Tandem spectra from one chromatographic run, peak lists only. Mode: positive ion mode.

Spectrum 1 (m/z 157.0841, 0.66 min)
78.9963 (6), 97.0086 (11), 103.9928 (4), 106.9639 (6), 115.9700 (8), 120.9553 (5), 124.9740 (6), 125.9749 (5), 133.9806 (74), 134.9416 (4), 134.9799 (5), 135.9772 (5), 142.9850 (100), 143.9826 (6), 152.9543 (13)

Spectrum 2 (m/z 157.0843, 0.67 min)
97.0086 (10), 97.9599 (7), 103.9935 (4), 106.9639 (5), 106.9927 (7), 115.9683 (7), 116.9328 (5), 124.9744 (15), 125.0022 (5), 133.9804 (43), 134.9424 (8), 142.9853 (100), 143.9837 (6), 152.9526 (13)

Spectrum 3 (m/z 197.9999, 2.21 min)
106.9945 (5), 120.9545 (5), 138.9632 (17), 140.9610 (5), 156.9707 (32), 158.9701 (12), 174.9762 (100), 175.9745 (10), 176.9806 (45), 192.9839 (20), 194.9919 (11)

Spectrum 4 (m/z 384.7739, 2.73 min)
84.0827 (5), 102.0920 (100), 123.1159 (13), 128.1069 (10), 145.0508 (16), 202.1075 (37), 234.1741 (6), 260.9150 (6), 284.1876 (11), 290.9008 (7), 295.1861 (6), 296.8768 (5), 302.1936 (5), 313.2075 (6), 318.9030 (12), 329.8860 (7), 331.2179 (12), 332.2229 (5), 332.8929 (6), 336.9125 (16), 346.8975 (8), 364.9055 (8), 384.7769 (10)

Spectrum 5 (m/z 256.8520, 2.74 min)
81.0711 (10), 84.0825 (6), 95.0861 (4), 102.0920 (40), 123.1163 (12), 128.1072 (4), 145.0505 (13), 158.9276 (13), 176.9398 (4), 194.9075 (4), 194.9493 (5), 198.9280 (11), 202.1087 (12), 212.9185 (8), 216.9408 (21), 217.9371 (7), 230.9335 (8), 234.9512 (100), 235.9510 (12), 236.9487 (16), 248.9408 (16), 252.9552 (46), 253.9510 (8), 254.9556 (10)

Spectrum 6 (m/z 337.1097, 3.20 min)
136.0642 (100), 137.0684 (11), 148.0646 (50), 204.1275 (49), 230.9312 (5), 258.9130 (8), 269.9255 (19), 272.8878 (7), 276.9105 (26), 277.9150 (10), 290.9055 (12), 292.9043 (7), 294.8815 (6), 294.9222 (68), 295.9207 (15), 296.9229 (13), 299.9126 (13), 305.8849 (6), 308.9117 (27), 312.9339 (46), 313.2098 (7), 313.9304 (10), 314.9308 (9), 317.9365 (11), 326.9255 (11), 329.8894 (7), 331.2191 (13), 337.1101 (32)

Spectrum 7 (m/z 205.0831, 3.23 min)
84.9627 (6), 106.0671 (8), 131.0632 (6), 156.9782 (4), 158.0680 (4), 163.0359 (19), 164.0436 (100), 165.0464 (8), 174.9880 (13), 184.9731 (5)

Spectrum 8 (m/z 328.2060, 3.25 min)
81.0708 (10), 99.0460 (17), 102.0916 (9), 123.1188 (34), 124.1230 (8), 126.0583 (7), 131.0044 (8), 143.0970 (20), 145.0514 (59), 146.0583 (7), 155.0727 (5), 159.0710 (7), 162.0801 (5), 202.1104 (100), 203.1142 (7), 216.1265 (15), 228.1289 (5), 252.9153 (5), 260.9275 (11), 263.9083 (6), 269.9343 (6), 290.9012 (8)

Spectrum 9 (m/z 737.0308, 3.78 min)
86.0950 (7), 120.0819 (45), 129.1030 (19), 136.0764 (100), 137.0771 (7), 147.1143 (6), 175.0734 (4), 200.1389 (5), 201.1252 (5), 203.0695 (6), 207.1151 (10), 235.1067 (6), 246.1795 (6), 272.1611 (6), 283.1454 (65), 284.1516 (8), 303.1140 (6), 311.1423 (12), 320.1241 (9), 332.1217 (8), 350.1360 (8), 351.1435 (5), 374.1481 (5), 374.2806 (9), 407.1683 (5), 426.1683 (11), 427.1719 (5), 430.2344 (5), 445.3174 (7), 485.2094 (4), 495.1917 (5), 502.2398 (6), 513.2014 (5), 522.1868 (6), 607.2695 (4), 616.3760 (12)

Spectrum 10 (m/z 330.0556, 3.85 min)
92.0498 (16), 108.0440 (24), 127.0511 (19), 145.0519 (13), 149.0619 (32), 154.0620 (41), 155.0697 (13), 156.0113 (34), 156.0774 (100), 157.0828 (17), 170.0540 (20), 177.0526 (16), 193.9457 (16), 198.0211 (12), 202.0337 (14), 212.0345 (14), 214.0827 (16), 218.0221 (14), 232.9354 (14), 250.0049 (17), 263.9045 (12), 269.9200 (15), 289.0568 (12), 290.8997 (18), 299.8978 (16), 311.0827 (41), 312.0862 (11), 324.0811 (13)

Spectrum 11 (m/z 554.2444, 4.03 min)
202.1028 (4), 519.2401 (4), 536.2375 (25), 537.2386 (11), 554.2468 (100)

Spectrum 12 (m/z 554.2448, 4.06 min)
314.8814 (3), 506.8146 (4), 508.8163 (3), 518.2170 (7), 536.2346 (25), 537.2371 (4), 538.2369 (5), 552.2311 (5), 554.2465 (100)

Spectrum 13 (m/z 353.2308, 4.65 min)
183.1183 (6), 230.9316 (6), 247.0879 (14), 248.9457 (6), 269.9258 (8), 290.9015 (6), 297.9052 (6), 331.2228 (6), 351.1837 (8), 353.2300 (100)

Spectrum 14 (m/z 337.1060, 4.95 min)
97.0776 (4), 125.1083 (9), 142.0854 (14), 153.1240 (5), 154.1347 (7), 166.1335 (16), 167.1379 (7), 226.1556 (100), 227.1582 (14), 276.9062 (9), 278.9099 (5), 290.8999 (8), 294.9203 (19), 308.9073 (11), 312.9258 (11), 313.9319 (6), 331.2202 (6), 337.1060 (6)

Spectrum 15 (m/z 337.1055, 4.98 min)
116.0702 (6), 125.1077 (4), 142.0869 (13), 153.1297 (6), 154.1340 (15), 166.1349 (14), 226.1560 (100), 227.1596 (15), 254.2109 (4), 276.9109 (5), 290.8958 (7), 294.9196 (15), 299.9082 (6), 308.9079 (7), 312.9295 (13), 337.1040 (11)

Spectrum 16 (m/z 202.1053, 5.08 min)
106.9940 (5), 122.9492 (6), 140.9599 (11), 156.9784 (6), 158.9715 (34), 172.9674 (6), 174.9856 (19), 176.9806 (100), 177.9818 (5), 194.9918 (46), 195.9915 (6), 196.9925 (6)

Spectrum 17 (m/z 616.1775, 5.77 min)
498.1503 (1), 555.1695 (2), 557.1638 (29), 558.1669 (11), 559.1685 (2), 614.1824 (8), 616.1776 (100)

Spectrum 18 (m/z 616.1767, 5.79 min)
555.1685 (3), 557.1637 (34), 558.1667 (14), 559.1694 (2), 614.1813 (7), 616.1773 (100)

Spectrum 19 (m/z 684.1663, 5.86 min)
498.1509 (10), 519.1498 (5), 521.1407 (69), 522.1436 (14), 523.1470 (4), 539.1461 (13), 551.1787 (4), 579.1447 (5), 592.1716 (7), 594.1698 (58), 595.1764 (29), 612.1763 (12), 613.1779 (5), 616.1797 (5), 638.1573 (12), 639.1710 (5), 654.1750 (11), 656.1703 (100), 657.1707 (40), 658.1774 (9), 680.4641 (12)

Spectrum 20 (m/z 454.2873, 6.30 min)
255.2324 (100), 256.2373 (11), 313.2746 (30), 314.2756 (13), 331.2182 (4), 350.8701 (5), 368.8736 (5), 370.8770 (4), 405.1590 (5), 454.2855 (5)

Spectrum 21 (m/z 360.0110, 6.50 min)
184.0750 (6), 235.9012 (6), 256.2365 (13), 262.9206 (7), 263.9214 (5), 299.9015 (9), 308.9118 (6), 357.2179 (7), 357.2633 (100), 358.2628 (23)

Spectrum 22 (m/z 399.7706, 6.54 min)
85.0307 (11), 86.0967 (7), 105.0354 (5), 125.0001 (11), 163.0166 (22), 184.0759 (12), 198.9670 (8), 292.8992 (4), 295.1961 (7), 299.9026 (5), 313.2028 (11), 319.1952 (5), 321.2115 (12), 329.1963 (8), 331.2173 (31), 332.2192 (5), 335.1888 (6), 337.2060 (8), 338.2070 (5), 339.2219 (100), 340.2275 (20), 343.2037 (5), 346.2046 (4), 349.2335 (5), 357.1964 (5), 357.2318 (31), 358.2303 (7), 359.8708 (4), 368.8795 (4), 379.3119 (7)

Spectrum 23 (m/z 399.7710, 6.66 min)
86.0968 (16), 95.0874 (7), 125.0005 (20), 162.9479 (5), 163.0156 (22), 180.9559 (6), 184.0758 (7), 198.9713 (4), 232.9313 (4), 283.2640 (8), 295.2016 (5), 313.2048 (18), 314.2031 (5), 321.2114 (17), 322.2118 (9), 331.2167 (33), 332.2198 (7), 337.2041 (19), 338.1989 (4), 339.2221 (100), 340.2241 (23), 349.2188 (4), 355.2188 (10), 357.2333 (51), 358.2369 (9), 379.3219 (4)

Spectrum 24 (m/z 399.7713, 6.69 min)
85.0281 (9), 86.0963 (13), 104.1074 (5), 125.0009 (17), 163.0163 (33), 166.0686 (4), 181.0267 (9), 184.0723 (15), 198.9694 (5), 290.8960 (4), 295.1937 (7), 308.9047 (6), 313.2059 (14), 314.2094 (6), 319.1939 (5), 321.2136 (23), 322.2098 (7), 331.2155 (50), 332.2203 (7), 337.2030 (26), 338.2070 (5), 339.2219 (100), 340.2260 (17), 349.2287 (6), 351.1796 (5), 355.2140 (6), 357.2315 (49), 358.2357 (13), 359.1875 (6), 361.2251 (5)

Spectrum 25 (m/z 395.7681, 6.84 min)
85.0288 (100), 144.1026 (18), 239.2380 (5), 331.2130 (6), 339.2198 (8), 341.2701 (13)

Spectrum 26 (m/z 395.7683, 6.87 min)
85.0287 (100), 144.1028 (13), 239.2368 (7), 341.2691 (15)

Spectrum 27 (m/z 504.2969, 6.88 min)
102.0919 (9), 283.2641 (100), 284.2675 (21), 380.3166 (6), 504.2951 (23)

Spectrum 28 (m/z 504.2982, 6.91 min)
102.0918 (10), 283.2645 (100), 284.2677 (24), 380.3145 (6), 504.2967 (25)

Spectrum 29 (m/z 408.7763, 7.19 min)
86.0960 (13), 95.0853 (4), 104.1068 (4), 112.9975 (4), 125.0002 (14), 162.9471 (7), 163.0151 (26), 180.9580 (5), 181.0271 (8), 184.0729 (11), 198.9679 (7), 216.9779 (9), 232.9335 (9), 264.2725 (5), 295.1945 (9), 313.2068 (41), 314.2119 (5), 331.2153 (100), 332.2200 (15), 337.2068 (10), 339.2228 (11), 349.2247 (6)

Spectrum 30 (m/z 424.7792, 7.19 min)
85.0301 (31), 86.0971 (21), 124.9997 (21), 163.0165 (27), 180.9597 (11), 181.0289 (6), 184.0745 (21), 198.9655 (9), 216.9785 (13), 295.1935 (7), 303.1866 (8), 309.2798 (22), 313.2024 (11), 313.2761 (6), 331.2172 (24), 332.2226 (7), 339.2216 (52), 340.2219 (7), 341.2358 (9), 343.1959 (100), 344.1969 (29), 345.2028 (8), 357.2320 (33), 358.2368 (8), 359.2466 (8), 361.2076 (53), 362.2059 (13), 365.2447 (6), 367.2837 (8), 371.2266 (26), 373.2266 (6), 375.2430 (7), 389.2414 (9), 390.2367 (9), 416.3073 (7), 419.2616 (8)

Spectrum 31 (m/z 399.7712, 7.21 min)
86.0971 (13), 125.0004 (19), 163.0166 (18), 184.0759 (8), 283.2641 (11), 295.1944 (4), 313.2062 (18), 314.2064 (6), 321.2096 (17), 331.2173 (36), 332.2212 (8), 337.2048 (11), 339.2225 (100), 340.2253 (19), 349.2265 (4), 357.2329 (40), 358.2357 (9)

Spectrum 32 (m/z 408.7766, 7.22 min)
86.0979 (7), 125.0008 (18), 163.0147 (22), 165.0569 (4), 169.0265 (5), 180.9565 (6), 181.0259 (8), 184.0748 (18), 198.9703 (6), 216.9785 (5), 232.9361 (6), 258.0380 (5), 264.2700 (4), 295.1948 (10), 313.2076 (41), 314.2076 (6), 321.2181 (4), 331.2149 (100), 332.2190 (12), 333.2242 (4), 337.2068 (8), 339.2197 (7), 349.2248 (9)

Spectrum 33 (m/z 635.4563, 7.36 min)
337.1053 (9), 337.2060 (18), 355.2165 (100), 356.2192 (18), 373.2270 (80), 374.2316 (16), 635.4567 (43)

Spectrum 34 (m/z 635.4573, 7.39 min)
142.9363 (4), 184.0747 (14), 204.0316 (15), 311.2949 (100), 312.2983 (24), 337.1053 (25), 337.2094 (5), 338.1090 (5), 355.2168 (25), 356.2214 (9), 368.3528 (13), 373.2272 (19), 374.2343 (6), 510.2855 (36), 511.2875 (7), 635.4562 (8)

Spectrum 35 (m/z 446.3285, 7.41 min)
81.0677 (5), 107.0842 (5), 120.0807 (100), 121.0845 (17), 125.0000 (5), 131.0511 (5), 141.1286 (7), 149.0595 (7), 166.0867 (57), 167.0888 (9), 180.9598 (4), 216.9810 (4), 253.2581 (4), 311.2968 (6), 313.2064 (9), 321.2047 (4), 331.2166 (12), 339.2248 (15), 357.2342 (6), 400.3224 (8), 425.3116 (5), 426.3196 (9), 443.3370 (31), 444.3362 (10)

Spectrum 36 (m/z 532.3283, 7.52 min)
102.0919 (11), 311.2959 (100), 312.2995 (23), 339.2215 (5), 408.3465 (7), 478.3310 (7), 532.3289 (32)

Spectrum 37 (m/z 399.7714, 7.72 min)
86.0969 (18), 124.9995 (15), 163.0154 (25), 181.0270 (5), 184.0723 (9), 198.9685 (6), 295.1930 (6), 311.2951 (8), 313.2055 (15), 321.2117 (20), 331.2158 (44), 332.2206 (7), 337.2064 (7), 339.2215 (100), 340.2237 (22), 357.2319 (50), 358.2375 (11)

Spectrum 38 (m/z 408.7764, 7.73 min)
86.0977 (11), 124.9985 (9), 163.0164 (16), 184.0751 (12), 198.9672 (4), 216.9778 (4), 295.1980 (14), 313.2065 (47), 314.2126 (6), 331.2173 (100), 332.2188 (9), 333.2232 (4), 337.2033 (5), 339.2215 (14), 349.2270 (6), 357.2340 (7), 385.7838 (5)

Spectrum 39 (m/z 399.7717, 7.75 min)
86.0968 (17), 125.0007 (16), 163.0159 (24), 180.9595 (4), 181.0269 (5), 184.0748 (12), 198.9677 (5), 216.9797 (5), 295.1974 (5), 311.2941 (9), 313.2077 (17), 321.2112 (21), 331.2158 (36), 332.2212 (7), 337.2063 (8), 339.2217 (100), 340.2246 (23), 357.2328 (49), 358.2358 (14)

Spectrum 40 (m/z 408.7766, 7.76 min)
86.0975 (10), 125.0009 (10), 163.0159 (21), 181.0248 (5), 184.0737 (12), 198.9693 (5), 216.9790 (8), 295.1949 (17), 313.2059 (32), 314.2095 (9), 331.2169 (100), 332.2209 (8), 337.2032 (9), 339.2218 (12), 349.2276 (7), 357.2305 (6)

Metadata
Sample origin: Mus musculus
Instrument: impact
Preparation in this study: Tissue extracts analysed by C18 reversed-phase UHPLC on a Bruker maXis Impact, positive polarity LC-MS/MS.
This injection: method: C18 RP-UHPLC positive maXis Impact; treatment: GBS colonization; material: cervix
